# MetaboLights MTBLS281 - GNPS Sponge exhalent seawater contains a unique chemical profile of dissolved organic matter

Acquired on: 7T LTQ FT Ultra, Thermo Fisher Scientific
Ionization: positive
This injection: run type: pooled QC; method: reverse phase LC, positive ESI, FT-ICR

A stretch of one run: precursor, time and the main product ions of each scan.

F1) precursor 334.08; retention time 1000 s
ms2 = [(271.1016, 18), (272.0803, 10), (287.1156, 9), (288.1796, 4), (305.0927, 6), (315.0773, 100), (316.1256, 50)]

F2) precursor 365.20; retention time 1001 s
ms2 = [(301.1844, 5), (305.1372, 7), (311.2514, 5), (319.1408, 17), (320.1159, 6), (329.1020, 19), (346.2108, 7), (347.0619, 100), (348.0730, 10)]

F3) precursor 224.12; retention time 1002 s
ms2 = [(150.9909, 4), (163.0653, 100), (164.0148, 30), (172.0764, 10), (177.0053, 28), (177.9845, 10), (205.0869, 46), (206.0301, 21)]

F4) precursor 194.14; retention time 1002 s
ms2 = [(118.9718, 31), (119.9589, 100), (120.9770, 74), (135.1357, 4), (138.0786, 6), (147.9333, 6), (152.0184, 7), (152.8236, 27), (166.0135, 12), (176.0720, 33), (177.0822, 7)]

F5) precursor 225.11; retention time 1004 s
ms2 = [(151.9659, 4), (152.9985, 4), (162.9960, 30), (164.0160, 100), (164.9840, 89), (172.0653, 11), (173.0808, 14), (177.0281, 8), (178.0486, 32), (179.0549, 27), (206.0021, 64), (207.0169, 55)]

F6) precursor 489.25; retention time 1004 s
ms2 = [(200.2226, 7), (223.1012, 10), (249.0778, 37), (266.9670, 76), (361.0836, 7), (425.4043, 7), (427.0670, 5), (442.7740, 4), (443.2865, 9), (453.1970, 20), (470.1644, 9), (471.1264, 100), (471.9886, 10)]

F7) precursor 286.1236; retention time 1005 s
ms2 = [(104.8600, 5), (160.0829, 7), (167.0388, 15), (176.1056, 6), (180.9981, 5), (184.1671, 8), (188.1491, 4), (194.8906, 6), (201.9802, 7), (205.9232, 4), (213.1263, 4), (214.0744, 5), (223.2196, 5), (225.0819, 5), (226.1988, 21), (227.0874, 11), (229.1273, 6), (240.1788, 28), (240.9338, 9), (244.2042, 9), (245.1762, 8), (249.1478, 15), (249.9619, 21), (252.9297, 6), (254.1768, 7), (258.1642, 22), (259.0025, 7), (267.1291, 23), (268.1038, 100), (269.1386, 38), (272.2122, 4)]

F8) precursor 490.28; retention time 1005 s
ms2 = [(224.2406, 5), (250.2260, 10), (267.0099, 20), (267.9735, 18), (362.2677, 5), (363.1527, 5), (436.2454, 5), (444.2554, 9), (445.2378, 6), (454.1649, 20), (455.0620, 14), (471.2680, 14), (472.1318, 100), (473.1494, 52)]

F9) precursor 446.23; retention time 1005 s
ms2 = [(162.9858, 10), (177.0145, 5), (223.0580, 100), (224.1225, 79), (401.2241, 5), (427.2304, 10), (428.1304, 26), (429.1466, 8)]

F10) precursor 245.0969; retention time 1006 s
ms2 = [(157.1578, 7), (159.1008, 5), (173.0816, 7), (185.0537, 12), (189.1072, 12), (199.0911, 25), (203.1234, 64), (209.0692, 8), (216.2060, 4), (217.0950, 21), (226.1233, 9), (226.9793, 100), (228.0317, 10)]

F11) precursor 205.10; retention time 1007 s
ms2 = [(162.9964, 58), (172.0607, 16), (177.0192, 100), (187.0649, 6)]

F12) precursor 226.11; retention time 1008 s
ms2 = [(153.1573, 5), (163.9764, 5), (165.0283, 34), (166.0006, 90), (173.0524, 12), (179.0378, 7), (180.0042, 39), (198.0582, 4), (208.0514, 100), (209.0146, 6)]

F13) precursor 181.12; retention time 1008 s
ms2 = [(94.9973, 15), (107.0014, 20), (120.9960, 16), (122.9715, 8), (125.0191, 8), (135.0296, 91), (137.0471, 7), (138.9687, 17), (145.0024, 18), (153.0483, 9), (163.0388, 100), (166.0603, 5)]

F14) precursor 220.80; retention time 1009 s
ms2 = [(133.1345, 5), (142.8186, 5), (147.0729, 4), (149.0249, 5), (150.9113, 7), (158.9844, 7), (161.0429, 51), (163.1403, 22), (165.0754, 17), (174.1460, 7), (175.1071, 21), (177.1445, 7), (178.1758, 15), (179.0412, 21), (188.0125, 5), (190.9484, 8), (191.9923, 17), (192.9750, 19), (201.9982, 49), (203.0983, 100), (204.2087, 8), (206.1010, 10)]

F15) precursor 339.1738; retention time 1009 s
ms2 = [(309.1938, 7), (321.0667, 15), (323.1238, 6), (324.1334, 100), (325.1596, 19)]

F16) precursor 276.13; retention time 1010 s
ms2 = [(191.8756, 7), (205.0998, 7), (205.9286, 4), (214.2023, 5), (216.0824, 13), (220.2555, 10), (230.0631, 34), (233.9037, 12), (248.1475, 11), (258.1084, 100), (259.0417, 22), (261.0114, 5)]

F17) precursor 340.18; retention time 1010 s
ms2 = [(295.0497, 4), (310.1656, 6), (322.1251, 25), (323.0644, 33), (324.1707, 39), (325.1083, 100), (326.1611, 7)]

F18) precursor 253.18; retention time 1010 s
ms2 = [(147.1227, 5), (165.0343, 4), (169.0010, 8), (175.0933, 6), (181.1451, 5), (193.0257, 6), (195.2340, 4), (197.0442, 14), (207.0567, 14), (209.0033, 6), (211.0255, 25), (217.1671, 12), (220.9193, 4), (225.0483, 8), (235.0720, 100)]

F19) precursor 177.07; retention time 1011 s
ms2 = [(144.0263, 11), (148.9254, 8), (159.0368, 9), (162.0144, 100)]

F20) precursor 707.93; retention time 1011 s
ms2 = [(211.0788, 6), (330.0334, 4), (333.3190, 7), (349.0287, 7), (413.1465, 7), (453.1884, 12), (477.1826, 5), (538.0667, 5), (571.3773, 5), (576.8234, 5), (579.2726, 5), (580.0437, 5), (580.9713, 5), (583.3188, 6), (587.4232, 6), (601.2299, 5), (606.0015, 4), (615.1165, 12), (620.4487, 10), (621.4938, 4), (626.1360, 10), (628.2845, 5), (630.8513, 5), (639.4895, 5), (646.4498, 9), (647.3010, 13), (654.1072, 13), (663.1489, 12), (664.2150, 31), (671.0861, 31), (672.1638, 16), (673.2181, 8), (675.0570, 15), (676.7426, 6), (689.2579, 100), (690.1995, 84)]

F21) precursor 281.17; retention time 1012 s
ms2 = [(221.0327, 9), (223.1344, 5), (235.0720, 14), (239.1311, 6), (245.1178, 15), (249.2280, 4), (253.1927, 6), (263.0675, 100), (264.1854, 7)]

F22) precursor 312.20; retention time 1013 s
ms2 = [(210.2153, 5), (225.1328, 10), (228.0651, 5), (252.1125, 4), (266.0250, 19), (267.1028, 47), (270.1388, 10), (270.9620, 5), (276.2512, 10), (277.1228, 11), (280.2390, 6), (284.0860, 16), (294.1107, 100), (295.1206, 27), (298.0563, 5)]

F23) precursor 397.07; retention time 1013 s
ms2 = [(164.0245, 15), (189.1193, 6), (201.0046, 4), (251.1518, 23), (252.0859, 24), (258.0679, 7), (275.9532, 26), (333.1435, 5), (335.0761, 4), (351.0965, 12), (352.9630, 6), (361.2274, 6), (369.2613, 6), (378.2505, 8), (379.0556, 100)]

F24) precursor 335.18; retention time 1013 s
ms2 = [(207.0990, 7), (253.1269, 5), (261.0989, 6), (273.1783, 6), (275.0867, 5), (281.1581, 5), (289.1643, 15), (291.1618, 6), (299.0990, 18), (317.0558, 100)]

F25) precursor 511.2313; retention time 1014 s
ms2 = [(289.0943, 100), (397.2216, 5), (429.2243, 6), (446.3015, 5), (448.2643, 5), (449.2203, 8), (453.2123, 5), (465.1555, 9), (467.5067, 9), (475.0646, 17), (476.0804, 5), (479.0132, 4), (483.1616, 5), (493.0574, 98), (493.9558, 17), (502.2909, 4)]

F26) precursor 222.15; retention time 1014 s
ms2 = [(115.9899, 6), (129.8526, 12), (147.9997, 44), (162.0960, 18), (164.2026, 5), (176.0881, 15), (177.9938, 9), (179.9032, 10), (193.0324, 5), (193.9887, 14), (204.1004, 100), (205.0667, 10), (207.0784, 7), (208.2243, 5)]

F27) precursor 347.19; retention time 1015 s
ms2 = [(264.9790, 4), (273.1569, 4), (283.2584, 9), (287.1210, 6), (289.1003, 5), (301.0909, 17), (302.9770, 5), (311.1553, 24), (319.0881, 5), (329.1176, 100)]

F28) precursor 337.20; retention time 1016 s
ms2 = [(151.0034, 4), (207.1418, 7), (235.1065, 26), (273.1057, 5), (277.1571, 6), (291.1462, 11), (301.1021, 13), (305.2806, 8), (319.1134, 100)]

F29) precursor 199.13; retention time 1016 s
ms2 = [(96.8741, 4), (171.0368, 9), (181.0035, 100)]

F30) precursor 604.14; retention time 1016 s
ms2 = [(272.0013, 6), (291.2574, 4), (320.2333, 6), (325.1278, 10), (446.9714, 5), (458.1216, 7), (460.2934, 4), (475.9498, 7), (477.0629, 5), (491.1696, 7), (505.2262, 6), (516.2932, 7), (527.1039, 4), (540.0070, 9), (541.1818, 22), (543.0577, 9), (544.3094, 7), (550.3104, 6), (551.1802, 5), (558.1108, 13), (558.9079, 10), (559.4498, 9), (560.1318, 5), (565.5081, 6), (567.2101, 20), (568.1742, 33), (568.9644, 24), (574.0133, 4), (582.4518, 5), (585.1657, 88), (586.1323, 100), (587.1378, 43), (594.3835, 6)]

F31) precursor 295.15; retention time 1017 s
ms2 = [(221.0773, 100), (249.0259, 11), (259.1055, 8), (267.1434, 6), (277.0620, 58)]

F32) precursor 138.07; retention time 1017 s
ms2 = [(55.9488, 4), (93.8865, 21), (96.9769, 97), (110.0005, 100), (111.1353, 4), (119.9342, 77), (121.0874, 30)]

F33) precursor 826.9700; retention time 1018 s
ms2 = [(360.4348, 5), (390.1780, 6), (401.8928, 5), (416.8884, 6), (429.0645, 6), (449.2513, 5), (519.2520, 9), (523.1168, 4), (543.3774, 11), (631.1619, 8), (644.1992, 14), (688.1711, 8), (690.4391, 9), (707.4151, 8), (716.4694, 9), (724.2601, 6), (727.8896, 5), (731.1966, 5), (746.8464, 6), (749.1904, 17), (755.3242, 11), (764.3145, 8), (767.4246, 4), (767.9722, 5), (773.1248, 7), (780.4652, 19), (781.6303, 12), (782.5471, 13), (783.4886, 5), (790.3000, 42), (790.8630, 14), (791.7233, 7), (794.8636, 4), (808.2565, 100), (809.1939, 89), (810.1913, 7)]

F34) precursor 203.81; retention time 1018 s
ms2 = [(94.9848, 6), (96.9430, 5), (104.8910, 6), (119.0876, 9), (120.9623, 6), (125.8796, 35), (128.9784, 5), (133.0122, 17), (134.9087, 4), (136.8405, 9), (138.0313, 7), (143.0668, 4), (145.0558, 5), (147.0236, 14), (147.8246, 6), (157.0401, 15), (158.1038, 5), (159.1352, 12), (160.0454, 8), (161.0887, 26), (161.9851, 15), (167.1837, 9), (168.1151, 22), (171.0778, 4), (175.0414, 41), (176.1559, 28), (185.0400, 36), (186.0091, 100), (187.9790, 9), (189.1442, 15)]

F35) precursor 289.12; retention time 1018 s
ms2 = [(187.1713, 6), (189.1720, 5), (215.1705, 6), (229.1266, 10), (231.1756, 7), (233.0788, 5), (243.1026, 17), (245.1956, 7), (247.1994, 5), (253.0339, 9), (261.1565, 5), (270.1563, 16), (271.0794, 100)]

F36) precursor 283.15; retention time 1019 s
ms2 = [(125.0952, 5), (134.0180, 6), (183.1826, 4), (205.0697, 39), (211.0818, 7), (223.1046, 100), (223.7529, 4), (225.1764, 5), (226.9874, 4), (237.1437, 21), (241.1298, 5), (247.0468, 12), (251.0517, 4), (255.0750, 9), (265.0782, 91), (266.1344, 7)]

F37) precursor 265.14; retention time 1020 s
ms2 = [(177.1382, 4), (205.0112, 20), (219.1185, 15), (229.0867, 8), (237.1364, 6), (247.0480, 100)]

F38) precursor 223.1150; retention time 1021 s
ms2 = [(151.0294, 5), (163.0331, 100), (172.0347, 11), (176.9762, 32), (205.0832, 57)]

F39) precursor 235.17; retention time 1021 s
ms2 = [(175.0504, 9), (177.0142, 5), (179.0948, 14), (189.2396, 7), (191.1202, 16), (193.1933, 6), (207.0756, 6), (217.0451, 100)]

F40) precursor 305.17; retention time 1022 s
ms2 = [(241.1937, 5), (245.1245, 15), (247.2558, 5), (259.0880, 16), (261.1368, 4), (263.1510, 4), (269.1189, 13), (277.0825, 5), (286.1475, 4), (287.0806, 100)]
